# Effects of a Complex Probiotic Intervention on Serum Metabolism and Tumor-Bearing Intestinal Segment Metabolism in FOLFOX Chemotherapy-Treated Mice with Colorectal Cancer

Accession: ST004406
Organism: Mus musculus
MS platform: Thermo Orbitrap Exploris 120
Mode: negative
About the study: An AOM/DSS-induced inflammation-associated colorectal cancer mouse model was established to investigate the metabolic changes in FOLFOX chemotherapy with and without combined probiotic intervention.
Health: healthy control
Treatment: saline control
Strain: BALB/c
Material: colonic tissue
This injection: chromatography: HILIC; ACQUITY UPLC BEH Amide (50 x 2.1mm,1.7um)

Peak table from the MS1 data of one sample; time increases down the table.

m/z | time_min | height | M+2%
1022.666 | 3.02 | 2.4e5 | -
638.812 | 3.02 | 2.3e5 | -
412.906 | 3.02 | 2.3e5 | -
76.313 | 3.02 | 2.3e5 | -
840.753 | 3.02 | 2.2e5 | -
855.237 | 3.02 | 2.2e5 | -
592.831 | 3.02 | 2.2e5 | -
652.849 | 3.02 | 2.2e5 | -
715.791 | 3.02 | 2.2e5 | -
144.973 | 3.02 | 2.2e5 | -
935.727 | 3.02 | 2.1e5 | -
1020.676 | 3.02 | 2.0e5 | -
240.951 | 3.02 | 2.0e5 | -
665.803 | 3.02 | 1.7e5 | -
737.788 | 3.03 | 1.2e6 | -
550.876 | 3.03 | 1.1e6 | 43
735.796 | 3.03 | 9.7e5 | -
952.713 | 3.03 | 7.3e5 | -
737.294 | 3.03 | 5.1e5 | -
353.208 | 3.03 | 5.1e5 | -
299.002 | 3.03 | 4.3e5 | -
738.289 | 3.03 | 4.2e5 | -
904.227 | 3.03 | 4.1e5 | -
1100.675 | 3.03 | 4.1e5 | -
379.224 | 3.03 | 4.1e5 | -
805.748 | 3.03 | 3.9e5 | -
688.306 | 3.03 | 3.4e5 | -
951.719 | 3.03 | 3.1e5 | -
1119.648 | 3.03 | 3.0e5 | -
804.753 | 3.03 | 2.9e5 | -
510.883 | 3.03 | 2.9e5 | -
1053.183 | 3.03 | 2.8e5 | -
789.753 | 3.03 | 2.5e5 | -
1051.192 | 3.03 | 2.5e5 | -
1140.612 | 3.03 | 2.2e5 | -
886.248 | 3.03 | 2.2e5 | -
1122.138 | 3.03 | 2.0e5 | -
714.791 | 3.03 | 1.9e5 | -
534.921 | 3.03 | 1.9e5 | -
608.860 | 3.03 | 1.8e5 | -
391.151 | 3.03 | 1.5e5 | -
608.909 | 3.03 | 1.5e5 | -
906.710 | 3.05 | 4.0e5 | -
739.778 | 3.05 | 3.0e5 | -
171.006 | 3.05 | 2.6e5 | -
1005.679 | 3.05 | 2.5e5 | -
170.969 | 3.05 | 2.4e5 | -
788.269 | 3.05 | 2.3e5 | -
985.709 | 3.05 | 2.3e5 | -
856.232 | 3.05 | 2.2e5 | -
1103.652 | 3.05 | 2.0e5 | -
228.063 | 3.05 | 2.0e5 | -
355.917 | 3.05 | 1.9e5 | -
666.802 | 3.05 | 1.8e5 | -
212.957 | 3.05 | 1.7e5 | -
838.748 | 3.05 | 1.6e5 | -
807.242 | 3.05 | 1.5e5 | -
219.098 | 3.06 | 1.5e6 | -
253.130 | 3.06 | 1.4e6 | -
648.850 | 3.06 | 1.3e6 | 60
757.755 | 3.06 | 4.5e5 | -
806.743 | 3.06 | 4.2e5 | -
756.761 | 3.06 | 3.8e5 | -
657.788 | 3.06 | 3.6e5 | -
253.092 | 3.06 | 3.3e5 | -
159.029 | 3.06 | 2.9e5 | -
202.938 | 3.06 | 2.8e5 | -
706.776 | 3.06 | 2.8e5 | -
639.807 | 3.06 | 2.4e5 | -
191.066 | 3.06 | 2.1e5 | -
237.061 | 3.06 | 2.1e5 | -
233.029 | 3.06 | 1.9e5 | -
922.698 | 3.06 | 1.9e5 | -
244.093 | 3.07 | 1.1e6 | -
87.008 | 3.07 | 1.1e6 | -
119.016 | 3.07 | 6.5e5 | -
179.038 | 3.07 | 6.3e5 | -
242.043 | 3.07 | 5.4e5 | -
352.211 | 3.07 | 4.3e5 | -
190.035 | 3.07 | 4.2e5 | -
173.008 | 3.07 | 3.9e5 | -
707.772 | 3.07 | 3.5e5 | -
708.763 | 3.07 | 3.4e5 | -
658.783 | 3.07 | 3.2e5 | -
758.744 | 3.07 | 2.6e5 | -
742.775 | 3.07 | 2.2e5 | -
147.946 | 3.07 | 2.1e5 | -
134.047 | 3.07 | 2.1e5 | -
824.721 | 3.07 | 1.8e5 | -
924.689 | 3.07 | 1.7e5 | -
142.998 | 3.07 | 1.7e5 | -
957.673 | 3.07 | 1.5e5 | -
490.855 | 3.08 | 2.3e6 | 35
114.980 | 3.08 | 5.1e5 | -
690.786 | 3.08 | 3.0e5 | -
659.775 | 3.08 | 2.9e5 | -
709.755 | 3.08 | 2.8e5 | -
155.021 | 3.09 | 9.7e5 | -
158.970 | 3.09 | 7.9e5 | -
159.077 | 3.09 | 6.4e5 | -
102.056 | 3.09 | 5.8e5 | -
154.037 | 3.09 | 4.0e5 | -
137.996 | 3.09 | 3.0e5 | -
644.799 | 3.09 | 2.8e5 | -
728.728 | 3.09 | 2.3e5 | -
828.686 | 3.09 | 1.9e5 | -
660.764 | 3.09 | 1.9e5 | -
646.798 | 3.09 | 1.8e5 | -
165.040 | 3.09 | 1.6e5 | -
546.822 | 3.10 | 5.0e5 | 43
726.744 | 3.10 | 2.6e5 | -
494.833 | 3.10 | 2.0e5 | -
729.720 | 3.10 | 1.9e5 | -
160.949 | 3.10 | 1.9e5 | -
105.019 | 3.10 | 1.5e5 | -
189.087 | 3.11 | 5.3e5 | -
590.811 | 3.11 | 5.0e5 | 41
112.985 | 3.11 | 2.8e5 | -
630.747 | 3.11 | 2.3e5 | -
117.954 | 3.11 | 1.9e5 | -
210.017 | 3.11 | 1.8e5 | -
448.845 | 3.12 | 1.0e6 | 35
135.029 | 3.12 | 6.2e5 | -
123.902 | 3.12 | 3.8e5 | -
304.033 | 3.12 | 2.5e5 | -
233.077 | 3.12 | 2.5e5 | -
532.790 | 3.12 | 1.7e5 | -
631.743 | 3.12 | 1.6e5 | -
350.868 | 3.13 | 1.9e6 | 30
432.814 | 3.13 | 8.1e5 | 37
492.834 | 3.13 | 4.9e5 | -
530.791 | 3.13 | 4.8e5 | -
628.767 | 3.13 | 4.1e5 | -
296.882 | 3.13 | 3.1e5 | -
292.827 | 3.13 | 1.7e5 | -
201.113 | 3.13 | 1.6e5 | -
236.860 | 3.14 | 1.4e6 | -
334.837 | 3.14 | 1.3e6 | 28
252.892 | 3.14 | 1.1e6 | 21
171.066 | 3.14 | 9.8e5 | -
394.858 | 3.14 | 4.2e5 | -
238.858 | 3.14 | 2.8e5 | -
572.858 | 3.14 | 2.1e5 | -
167.021 | 3.16 | 1.9e6 | -
103.003 | 3.16 | 5.4e5 | -
175.072 | 3.17 | 8.2e5 | -
227.067 | 3.17 | 6.4e5 | -
211.001 | 3.17 | 3.7e5 | -
292.060 | 3.17 | 3.7e5 | -
493.830 | 3.17 | 3.2e5 | -
395.853 | 3.17 | 3.1e5 | -
181.014 | 3.17 | 2.2e5 | -
161.944 | 3.17 | 2.1e5 | -
245.042 | 3.17 | 1.7e5 | -
451.820 | 3.17 | 1.6e5 | -
350.108 | 3.18 | 2.2e5 | -
353.843 | 3.19 | 2.7e5 | -
242.043 | 3.20 | 1.3e6 | -
376.065 | 3.20 | 1.0e6 | -
191.056 | 3.20 | 8.2e5 | -
214.012 | 3.20 | 5.2e5 | -
414.021 | 3.20 | 3.4e5 | -
156.005 | 3.20 | 1.7e5 | -
490.913 | 3.20 | 1.6e5 | -
205.082 | 3.21 | 2.3e6 | -
515.101 | 3.21 | 1.0e6 | -
165.040 | 3.21 | 3.6e5 | -
474.882 | 3.21 | 3.3e5 | -
125.900 | 3.21 | 1.8e5 | -
297.876 | 3.21 | 1.6e5 | -
432.871 | 3.22 | 2.4e5 | -
318.863 | 3.22 | 1.8e5 | -
136.964 | 3.24 | 1.7e6 | -
162.939 | 3.24 | 9.6e5 | -
329.918 | 3.24 | 6.6e5 | -
231.941 | 3.24 | 5.8e5 | -
376.905 | 3.24 | 4.9e5 | 22
334.894 | 3.24 | 4.0e5 | -
135.980 | 3.24 | 2.8e5 | -
185.093 | 3.24 | 2.8e5 | -
314.027 | 3.24 | 2.4e5 | -
163.024 | 3.24 | 2.3e5 | -
392.936 | 3.24 | 1.7e5 | -
264.040 | 3.24 | 1.6e5 | -
128.035 | 3.25 | 1.1e6 | -
199.035 | 3.25 | 1.1e6 | -
278.928 | 3.25 | 5.8e5 | -
182.031 | 3.25 | 2.7e5 | -
236.918 | 3.25 | 2.6e5 | -
294.028 | 3.25 | 2.4e5 | -
202.083 | 3.25 | 1.9e5 | -
246.013 | 3.25 | 1.6e5 | -
321.082 | 3.27 | 2.3e6 | -
331.054 | 3.27 | 1.9e6 | -
305.044 | 3.27 | 1.1e6 | -
254.014 | 3.27 | 1.0e6 | -
306.039 | 3.27 | 7.1e5 | -
293.175 | 3.27 | 5.6e5 | -
415.230 | 3.27 | 5.1e5 | -
378.103 | 3.27 | 5.1e5 | -
